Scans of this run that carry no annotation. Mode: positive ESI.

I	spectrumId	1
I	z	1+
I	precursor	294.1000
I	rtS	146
132.1025/18
133.0747/8
160.0479/100
161.0670/65
247.1282/7
248.1353/10

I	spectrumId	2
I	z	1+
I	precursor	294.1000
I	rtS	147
132.0874/18
133.0807/9
160.0863/100
161.0516/69
247.1266/7
248.0834/9

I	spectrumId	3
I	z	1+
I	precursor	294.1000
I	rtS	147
132.0907/18
133.0577/9
160.0393/100
161.0406/78
247.1194/6
248.1477/11

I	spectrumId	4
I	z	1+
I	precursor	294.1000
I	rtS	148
132.0938/18
133.0750/9
160.0626/100
161.0564/69
247.1506/6
248.1536/11

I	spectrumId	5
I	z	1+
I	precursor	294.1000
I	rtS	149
132.0506/19
133.0462/11
160.0443/100
161.0355/85
247.1111/7
248.1245/12

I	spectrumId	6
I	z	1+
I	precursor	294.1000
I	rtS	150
132.0924/17
133.0987/10
160.0762/100
161.0697/82
247.1216/6
248.1189/12

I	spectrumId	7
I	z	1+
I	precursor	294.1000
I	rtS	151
132.0960/18
133.0831/7
160.0722/100
161.0798/54
247.1516/7
248.1198/8

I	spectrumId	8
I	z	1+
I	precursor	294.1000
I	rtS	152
132.1165/16
133.1078/7
160.0712/100
161.0783/58
247.1361/7
248.1776/7

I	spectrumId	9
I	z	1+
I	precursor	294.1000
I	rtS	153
132.1339/18
133.0951/7
160.1125/100
161.0795/54
247.1659/7
248.1653/7

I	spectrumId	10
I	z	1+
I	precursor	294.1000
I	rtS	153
132.0958/18
133.0749/10
160.0759/100
161.0541/73
247.1368/5
248.1560/10

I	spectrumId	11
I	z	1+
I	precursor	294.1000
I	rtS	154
132.0971/20
133.0971/10
160.0664/100
161.0636/80
247.2065/6
248.1678/12

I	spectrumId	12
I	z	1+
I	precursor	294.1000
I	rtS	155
132.1044/18
133.1182/6
160.0818/100
161.0627/55
247.1295/7
248.1790/8

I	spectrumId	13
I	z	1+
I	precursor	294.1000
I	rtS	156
132.0736/19
133.0810/6
160.0754/100
161.0491/56
247.1175/8
248.1530/8

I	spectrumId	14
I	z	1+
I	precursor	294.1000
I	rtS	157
132.1400/18
133.1143/9
160.1270/100
161.1104/81
247.1707/5
248.1686/11

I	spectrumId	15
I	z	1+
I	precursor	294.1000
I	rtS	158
132.0925/17
133.0870/9
160.0738/100
161.0710/65
247.1169/6
248.1317/10

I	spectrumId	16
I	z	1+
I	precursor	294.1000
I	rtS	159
132.1167/17
133.1211/9
160.1047/100
161.0981/72
247.1414/6
248.1496/11

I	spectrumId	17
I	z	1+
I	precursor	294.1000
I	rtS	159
132.0396/17
133.0522/8
160.0487/100
161.0276/62
247.0912/6
248.1801/9

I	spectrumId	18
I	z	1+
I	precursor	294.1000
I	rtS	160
132.0793/19
133.0782/8
160.0210/100
161.0409/65
247.0995/6
248.0844/10

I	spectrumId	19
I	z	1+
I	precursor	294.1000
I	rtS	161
132.0679/18
133.0672/8
160.0575/100
161.0358/62
247.1306/6
248.1247/11

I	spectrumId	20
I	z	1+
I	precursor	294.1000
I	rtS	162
132.0587/17
133.0662/10
160.0627/100
161.0496/73
247.0573/5
248.1332/10

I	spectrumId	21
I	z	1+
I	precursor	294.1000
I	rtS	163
132.1147/19
133.0987/11
160.0848/100
161.0668/80
247.1322/6
248.1523/13

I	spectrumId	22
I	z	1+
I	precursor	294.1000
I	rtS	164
132.0847/18
133.0649/10
160.0972/100
161.0547/70
247.1738/5
248.1266/12

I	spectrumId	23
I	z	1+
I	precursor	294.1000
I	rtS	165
132.1075/17
133.1142/9
160.0485/100
161.0602/69
247.1247/8
248.1258/10

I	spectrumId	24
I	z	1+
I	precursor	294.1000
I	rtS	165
132.0796/16
133.0776/7
160.1038/100
161.0627/54
247.1232/7
248.1404/9

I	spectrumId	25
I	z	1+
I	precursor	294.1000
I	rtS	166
132.0793/18
133.0756/10
160.0368/100
161.0414/70
247.1036/5
248.1171/11

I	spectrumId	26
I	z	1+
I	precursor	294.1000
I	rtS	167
132.1001/19
133.0900/10
160.0703/100
161.0471/73
247.1506/6
248.1268/11

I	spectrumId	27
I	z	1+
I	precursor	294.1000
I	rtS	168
132.0993/19
133.1073/8
160.0633/100
161.0444/73
247.1472/7
248.0864/10

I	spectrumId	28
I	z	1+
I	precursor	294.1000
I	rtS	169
132.1054/18
133.0879/10
160.0701/100
161.0603/79
247.1419/6
248.1707/13

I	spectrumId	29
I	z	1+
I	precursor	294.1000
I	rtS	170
132.0746/17
133.0681/10
160.0456/100
161.0433/77
247.1018/6
248.1429/12

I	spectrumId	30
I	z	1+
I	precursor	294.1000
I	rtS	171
132.0934/18
133.0907/10
160.0955/100
161.0699/73
247.1948/6
248.1566/11

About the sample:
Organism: Homo sapiens
Instrument: LTQ Orbitrap Velos (Thermo Scientific)
Preparation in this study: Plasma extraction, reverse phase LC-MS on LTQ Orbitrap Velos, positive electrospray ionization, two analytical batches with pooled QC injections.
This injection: material: maternal plasma
Title: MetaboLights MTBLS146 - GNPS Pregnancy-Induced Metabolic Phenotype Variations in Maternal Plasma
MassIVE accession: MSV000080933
